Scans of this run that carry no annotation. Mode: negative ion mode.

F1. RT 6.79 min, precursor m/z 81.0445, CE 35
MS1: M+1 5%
mass/charge	RA (%)
81.0446	100
65.0133	18
64.0181	6
76.9313	1

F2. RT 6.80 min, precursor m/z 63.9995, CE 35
mass/charge	RA (%)
63.9914	100
63.9995	22
63.9613	2
62.9961	1

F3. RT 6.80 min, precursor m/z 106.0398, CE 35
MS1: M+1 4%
mass/charge	RA (%)
106.0399	100
65.0133	16
64.0181	11
59.9953	10
103.9192	1
79.0290	1

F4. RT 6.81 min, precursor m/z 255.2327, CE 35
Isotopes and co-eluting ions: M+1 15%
mass/charge	RA (%)
255.2330	100

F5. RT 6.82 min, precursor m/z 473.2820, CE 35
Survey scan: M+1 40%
mass/charge	RA (%)
473.2831	100
205.1595	8
457.2507	5
137.1651	1
155.0825	1
376.2812	1
274.8956	1
219.9386	1

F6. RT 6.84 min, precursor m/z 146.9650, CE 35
mass/charge	RA (%)
61.9871	100

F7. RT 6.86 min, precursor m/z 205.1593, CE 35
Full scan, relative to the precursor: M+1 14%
mass/charge	RA (%)
205.1593	100
56.9946	4
166.0534	4
189.1277	1
59.9841	1

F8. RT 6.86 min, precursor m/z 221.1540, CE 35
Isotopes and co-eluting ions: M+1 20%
mass/charge	RA (%)
221.1544	100
61.9872	2
136.0334	2
56.9946	1
207.1391	1
71.0491	1
164.0836	1
204.1354	1
158.9283	1
163.1988	1
118.0606	1
73.0395	1
143.8717	1

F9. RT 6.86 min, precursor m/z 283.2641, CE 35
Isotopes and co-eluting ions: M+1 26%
mass/charge	RA (%)
283.2644	100
189.1028	7
149.1075	2
195.0772	1
171.0925	1
61.9872	1

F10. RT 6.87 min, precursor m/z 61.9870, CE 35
mass/charge	RA (%)
61.9872	100
61.9952	20

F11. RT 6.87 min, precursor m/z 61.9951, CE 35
mass/charge	RA (%)
61.9872	100
61.9952	19

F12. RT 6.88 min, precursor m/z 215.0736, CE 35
mass/charge	RA (%)
215.0738	100
66.9649	21
149.1156	13
65.9571	11
147.1000	7
143.9999	5
144.0081	4
142.9965	4
93.0527	3
92.0494	3
138.0388	3
159.0111	2
158.0074	2
139.0420	1

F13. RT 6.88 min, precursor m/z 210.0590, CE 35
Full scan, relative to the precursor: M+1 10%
mass/charge	RA (%)
210.0591	100
141.0006	77
156.0116	67
64.9691	15
63.9612	13
92.0494	9
183.0669	3

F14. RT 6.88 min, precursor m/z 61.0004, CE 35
mass/charge	RA (%)
60.9919	100

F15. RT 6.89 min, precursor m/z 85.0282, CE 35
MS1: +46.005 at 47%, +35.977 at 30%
mass/charge	RA (%)
85.0283	100
68.9552	9

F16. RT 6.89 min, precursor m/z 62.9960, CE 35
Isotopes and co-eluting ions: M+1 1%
mass/charge	RA (%)
62.9961	100
60.9919	1

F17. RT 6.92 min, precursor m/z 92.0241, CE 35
mass/charge	RA (%)
65.0133	100
92.0242	87
50.0024	4
64.0122	4
75.9892	4

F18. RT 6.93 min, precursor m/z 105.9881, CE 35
mass/charge	RA (%)
65.0133	100
59.9953	71
64.0180	71
105.9883	10
103.9191	4
79.0289	4

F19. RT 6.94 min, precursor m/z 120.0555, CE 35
mass/charge	RA (%)
120.0557	100
61.9872	4
103.9190	4
79.1051	4
114.9103	3
79.0287	3
79.0261	3
65.9973	3
84.0690	3
111.0750	3
65.0133	3

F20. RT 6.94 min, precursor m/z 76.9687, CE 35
mass/charge	RA (%)
76.9688	100
59.9661	4
59.9841	3

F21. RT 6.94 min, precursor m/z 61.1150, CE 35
mass/charge	RA (%)
60.9919	100

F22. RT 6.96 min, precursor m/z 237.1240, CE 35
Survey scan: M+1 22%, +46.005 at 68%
mass/charge	RA (%)
237.1242	100
157.0123	18
193.1339	6
197.0054	4
193.1246	1
61.9870	1
152.0014	1
94.9794	1
134.0220	1
75.9261	1
165.9939	1
229.9002	1
102.0825	1
195.0657	1

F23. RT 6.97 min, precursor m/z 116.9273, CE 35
mass/charge	RA (%)
116.9275	100
99.9247	18
90.0086	3
73.0283	1
71.0490	1
80.9271	1

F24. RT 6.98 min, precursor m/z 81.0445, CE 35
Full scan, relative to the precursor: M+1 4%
mass/charge	RA (%)
81.0447	100
65.0134	20
64.0181	5

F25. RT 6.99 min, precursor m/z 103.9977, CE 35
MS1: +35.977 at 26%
mass/charge	RA (%)
60.0079	100
64.8993	32
52.8932	27
102.0189	26

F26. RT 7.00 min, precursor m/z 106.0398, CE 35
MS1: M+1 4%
mass/charge	RA (%)
106.0400	100
65.0134	15
64.0181	12
59.9954	8
103.9193	1
79.0291	1

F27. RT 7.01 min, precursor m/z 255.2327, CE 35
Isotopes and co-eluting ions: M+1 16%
mass/charge	RA (%)
255.2330	100
221.1359	1

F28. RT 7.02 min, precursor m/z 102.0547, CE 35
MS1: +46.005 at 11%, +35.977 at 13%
mass/charge	RA (%)
102.0549	100
73.0283	85
61.9872	56
63.9984	5

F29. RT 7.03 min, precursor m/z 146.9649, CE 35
mass/charge	RA (%)
61.9872	100

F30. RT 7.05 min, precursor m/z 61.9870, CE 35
mass/charge	RA (%)
61.9872	100
61.9952	19

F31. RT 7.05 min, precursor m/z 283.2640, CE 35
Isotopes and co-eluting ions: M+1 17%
mass/charge	RA (%)
283.2643	100
189.1028	15
149.1075	3
195.0770	2
159.0921	1
207.1131	1
265.1195	1
221.1293	1
171.0920	1
193.0981	1
224.1162	1
61.9871	1
206.1057	1
147.0918	1

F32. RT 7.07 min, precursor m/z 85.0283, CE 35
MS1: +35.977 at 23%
mass/charge	RA (%)
85.0284	100
69.9460	8
66.9695	8

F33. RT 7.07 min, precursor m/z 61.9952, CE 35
mass/charge	RA (%)
61.9872	100
61.9952	19

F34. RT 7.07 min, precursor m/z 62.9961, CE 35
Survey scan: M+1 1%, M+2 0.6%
mass/charge	RA (%)
62.9962	100
60.9920	1

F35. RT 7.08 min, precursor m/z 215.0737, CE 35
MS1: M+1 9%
mass/charge	RA (%)
215.0737	100
66.9649	24
149.1155	12
65.9570	12
147.0999	8
144.0080	6
143.9997	5
142.9962	4
93.0527	3
92.0493	3
159.0112	2
138.0385	2
175.0103	2
139.0421	2

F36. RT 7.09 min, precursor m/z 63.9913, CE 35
mass/charge	RA (%)
63.9914	100
63.9994	20
63.9612	4

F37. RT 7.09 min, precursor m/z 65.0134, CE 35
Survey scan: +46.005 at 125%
mass/charge	RA (%)
65.0133	100
64.0055	3
64.9691	2
64.9785	1

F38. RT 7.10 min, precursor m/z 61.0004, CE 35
mass/charge	RA (%)
60.9919	100

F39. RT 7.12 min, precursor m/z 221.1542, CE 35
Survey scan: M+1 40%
mass/charge	RA (%)
221.1544	100
136.0272	3
61.9871	3
136.0337	3
78.9578	2
164.0835	2
106.0398	1
56.9946	1

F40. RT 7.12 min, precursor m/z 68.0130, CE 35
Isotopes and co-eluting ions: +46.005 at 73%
mass/charge	RA (%)
68.0130	100
50.0024	33
65.9973	3
52.1344	1
54.1087	1
63.5296	1
61.4981	1

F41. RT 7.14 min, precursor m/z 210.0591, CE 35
mass/charge	RA (%)
210.0590	100
141.0006	73
156.0117	58
63.9612	15
64.9691	13
92.0494	9
183.0668	7
156.0559	5
61.9870	2
146.0967	2
143.0478	2
91.0415	2

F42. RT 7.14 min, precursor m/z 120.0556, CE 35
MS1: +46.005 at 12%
mass/charge	RA (%)
120.0556	100
79.0288	4
65.0133	3
93.0445	2
103.9189	2

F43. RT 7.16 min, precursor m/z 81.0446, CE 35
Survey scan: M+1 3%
mass/charge	RA (%)
81.0446	100
65.0133	19
64.0181	5
70.0628	1

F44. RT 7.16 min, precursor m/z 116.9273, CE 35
mass/charge	RA (%)
116.9275	100
99.9247	18
90.0086	3
73.0284	2
71.0490	1
57.0334	1
99.0078	1

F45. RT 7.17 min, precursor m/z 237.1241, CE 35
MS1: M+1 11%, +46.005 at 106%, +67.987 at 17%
mass/charge	RA (%)
237.1244	100
157.0124	13
193.1342	8
152.0014	3
197.0050	2
193.1233	2
204.8797	1
150.1279	1
77.0843	1
79.0479	1

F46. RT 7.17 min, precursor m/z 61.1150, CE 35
mass/charge	RA (%)
60.9919	100

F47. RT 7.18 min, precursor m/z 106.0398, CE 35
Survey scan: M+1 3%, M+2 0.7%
mass/charge	RA (%)
106.0399	100
65.0133	14
64.0181	11
59.9953	9
79.0289	1

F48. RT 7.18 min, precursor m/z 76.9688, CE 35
mass/charge	RA (%)
76.9688	100
59.9841	4
59.9661	3

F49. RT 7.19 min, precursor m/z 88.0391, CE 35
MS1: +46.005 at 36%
mass/charge	RA (%)
88.0393	100
75.9181	14
75.9508	11
51.9050	11

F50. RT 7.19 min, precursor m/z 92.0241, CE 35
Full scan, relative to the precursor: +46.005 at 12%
mass/charge	RA (%)
65.0133	100
92.0242	87
50.0024	8
64.0181	3

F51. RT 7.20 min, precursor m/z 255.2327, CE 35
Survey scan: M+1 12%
mass/charge	RA (%)
255.2330	100
221.1318	1

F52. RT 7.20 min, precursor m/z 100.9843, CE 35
mass/charge	RA (%)
56.9947	100
60.9919	36
58.0286	35
61.9871	18
79.9945	15
75.9551	14
76.0485	14

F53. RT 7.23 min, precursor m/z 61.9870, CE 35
mass/charge	RA (%)
61.9873	100
61.9952	19

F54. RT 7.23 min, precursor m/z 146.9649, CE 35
mass/charge	RA (%)
61.9872	100

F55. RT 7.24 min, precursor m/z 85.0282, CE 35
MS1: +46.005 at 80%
mass/charge	RA (%)
85.0283	100
51.9272	7
55.0176	7

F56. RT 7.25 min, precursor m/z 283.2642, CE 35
mass/charge	RA (%)
283.2644	100
189.1028	34
149.1075	7
159.0920	3
195.0770	3
207.1135	3
265.1198	2
171.0916	2
177.0665	2
224.1164	1
206.1054	1
221.1292	1
193.0978	1
220.0821	1

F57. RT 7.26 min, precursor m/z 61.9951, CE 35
mass/charge	RA (%)
61.9871	100
61.9951	17

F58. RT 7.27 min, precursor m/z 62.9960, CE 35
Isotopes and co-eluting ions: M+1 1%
mass/charge	RA (%)
62.9962	100

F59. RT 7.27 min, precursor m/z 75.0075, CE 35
mass/charge	RA (%)
75.0076	100
59.9661	18
72.9919	4
72.8130	4
72.7363	4
69.7278	4
69.3289	3
59.1692	3
54.9822	3

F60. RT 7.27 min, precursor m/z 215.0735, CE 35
mass/charge	RA (%)
215.0738	100
66.9649	22
149.1156	13
65.9571	9
147.0999	8
143.9999	5
93.0527	4
142.9964	4
144.0081	4
138.0383	3
92.0494	2
159.0110	2
65.9654	1
139.0421	1

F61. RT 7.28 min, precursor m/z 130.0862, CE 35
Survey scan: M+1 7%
mass/charge	RA (%)
130.0864	100
65.0133	14
89.0133	7
103.9192	3

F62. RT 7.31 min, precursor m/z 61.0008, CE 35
mass/charge	RA (%)
60.9919	100

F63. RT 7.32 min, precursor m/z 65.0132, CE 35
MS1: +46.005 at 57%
mass/charge	RA (%)
65.0133	100
64.0054	3
64.9691	1
63.9885	1
64.9784	1
64.0039	1

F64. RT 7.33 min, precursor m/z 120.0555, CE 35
mass/charge	RA (%)
120.0556	100
79.0289	5
61.9872	3
65.9973	3
65.0133	2
93.0447	2
71.9011	2
52.9496	2

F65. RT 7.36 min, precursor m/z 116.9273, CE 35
mass/charge	RA (%)
116.9274	100
99.9246	19
90.0085	4
73.0283	3
71.0490	1
90.9700	1

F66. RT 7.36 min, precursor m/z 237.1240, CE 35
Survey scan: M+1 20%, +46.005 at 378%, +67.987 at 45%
mass/charge	RA (%)
237.1243	100
193.1339	6
157.0124	5
152.0016	4
210.0781	1
203.9033	1
61.9872	1
78.9578	1
225.9077	1
110.1072	1
134.8697	1
104.1118	1
223.7883	1

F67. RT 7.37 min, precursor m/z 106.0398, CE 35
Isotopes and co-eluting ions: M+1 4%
mass/charge	RA (%)
106.0399	100
65.0133	14
64.0181	11
59.9953	7
79.0290	1

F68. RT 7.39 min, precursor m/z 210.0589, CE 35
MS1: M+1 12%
mass/charge	RA (%)
210.0591	100
141.0007	75
156.0117	63
64.9691	17
63.9613	15
92.0495	9
183.0668	5
146.0967	3
156.0559	2

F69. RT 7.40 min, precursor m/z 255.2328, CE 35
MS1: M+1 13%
mass/charge	RA (%)
255.2329	100
221.1384	1

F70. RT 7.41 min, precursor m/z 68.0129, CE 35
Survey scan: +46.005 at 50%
mass/charge	RA (%)
68.0130	100
50.0024	32
65.9973	3
51.5440	2
59.1496	2
51.0248	1
54.8569	1
58.4229	1

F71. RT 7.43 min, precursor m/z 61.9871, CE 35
mass/charge	RA (%)
61.9872	100
61.9952	17

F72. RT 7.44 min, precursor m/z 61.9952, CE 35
mass/charge	RA (%)
61.9872	100
61.9951	16

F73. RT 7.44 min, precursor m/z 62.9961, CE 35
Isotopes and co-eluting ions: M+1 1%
mass/charge	RA (%)
62.9962	100
60.9919	1

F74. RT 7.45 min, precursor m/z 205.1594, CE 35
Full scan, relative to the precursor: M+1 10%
mass/charge	RA (%)
205.1595	100
56.9946	6
166.0536	5
59.9841	1
61.9872	1
125.8987	1
72.9686	1
189.1283	1

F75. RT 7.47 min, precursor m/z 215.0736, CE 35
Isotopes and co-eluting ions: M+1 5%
mass/charge	RA (%)
215.0737	100
66.9649	22
149.1156	11
65.9570	11
147.0999	7
144.0082	4
142.9965	4
93.0527	4
143.9999	3
138.0387	3
92.0494	3
159.0109	2
61.9871	2
139.0420	2

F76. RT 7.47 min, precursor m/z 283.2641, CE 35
mass/charge	RA (%)
283.2643	100
189.1028	43
149.1075	9
159.0920	4
207.1137	3
195.0771	3
265.1193	3
171.0922	2
177.0662	2
221.1285	2
193.0978	2
224.1163	1

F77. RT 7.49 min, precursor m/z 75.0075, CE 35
mass/charge	RA (%)
75.0076	100
59.9661	16
69.6627	4
72.9919	3
72.6661	3

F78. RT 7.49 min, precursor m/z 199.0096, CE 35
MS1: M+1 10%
mass/charge	RA (%)
180.9990	100
124.9998	57
78.9578	44
199.0097	41
115.0210	12
93.0001	12
79.9562	8
171.0056	6
152.9950	5
133.0316	5
182.9782	4
123.0111	3

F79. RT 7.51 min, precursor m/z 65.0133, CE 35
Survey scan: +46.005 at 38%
mass/charge	RA (%)
65.0133	100
62.9630	1

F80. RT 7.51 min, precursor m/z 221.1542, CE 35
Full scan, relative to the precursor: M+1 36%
mass/charge	RA (%)
221.1543	100
219.0827	4
207.1392	2
79.9561	2
56.9946	2
123.0110	2
61.9872	2
78.9578	2
177.0913	1
219.0041	1
75.9320	1
71.0490	1
154.9466	1
59.9840	1

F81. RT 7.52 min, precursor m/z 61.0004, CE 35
mass/charge	RA (%)
60.9919	100

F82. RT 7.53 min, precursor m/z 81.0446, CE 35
mass/charge	RA (%)
81.0446	100
65.0133	18
64.0181	6
56.9298	1
62.0478	1

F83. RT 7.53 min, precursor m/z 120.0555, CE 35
mass/charge	RA (%)
120.0557	100
61.9872	7
79.0290	5
103.9190	5
65.0133	4
63.9544	2

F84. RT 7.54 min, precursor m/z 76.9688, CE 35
mass/charge	RA (%)
76.9688	100
59.9841	7
59.9661	4

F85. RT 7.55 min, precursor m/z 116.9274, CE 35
mass/charge	RA (%)
116.9274	100
99.9246	20
90.0085	3
73.0283	2
71.0490	2

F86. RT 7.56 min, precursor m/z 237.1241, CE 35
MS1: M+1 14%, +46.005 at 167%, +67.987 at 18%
mass/charge	RA (%)
237.1244	100
193.1340	7
217.2471	3
217.2343	2
157.0123	2
152.0019	1
150.1278	1
140.0609	1
179.1077	1
154.9961	1
87.0480	1

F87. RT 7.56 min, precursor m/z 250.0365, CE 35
mass/charge	RA (%)
166.0537	100
210.0743	23
250.0357	19
127.0750	15
236.0123	13
52.9786	12
151.1174	11
84.9907	11
52.0554	10
50.0177	10

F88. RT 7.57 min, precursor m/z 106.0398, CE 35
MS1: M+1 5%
mass/charge	RA (%)
106.0399	100
65.0133	15
59.9953	11
64.0181	10
50.9213	1
103.8639	1
84.0955	1

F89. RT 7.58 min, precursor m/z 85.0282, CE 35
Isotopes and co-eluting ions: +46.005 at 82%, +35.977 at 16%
mass/charge	RA (%)
85.0283	100
57.0333	7

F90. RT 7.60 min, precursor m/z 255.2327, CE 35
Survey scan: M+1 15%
mass/charge	RA (%)
255.2329	100

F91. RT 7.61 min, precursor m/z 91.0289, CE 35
mass/charge	RA (%)
91.0290	100
74.9896	44
50.0024	22
75.9610	6
59.9661	6
59.0127	3
77.0377	2

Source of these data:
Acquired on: Q Exactive
Time: 24 hours
Latitude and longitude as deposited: 48.15 N, 123.01 W
Setting: Puget Sound seawater, 8 m depth, summer
Method: HILIC negative mode DDA
Material: marine particulate matter on filter
Dose: 90 nM
Treatment: 13C7,15N-labelled homarine
Dataset: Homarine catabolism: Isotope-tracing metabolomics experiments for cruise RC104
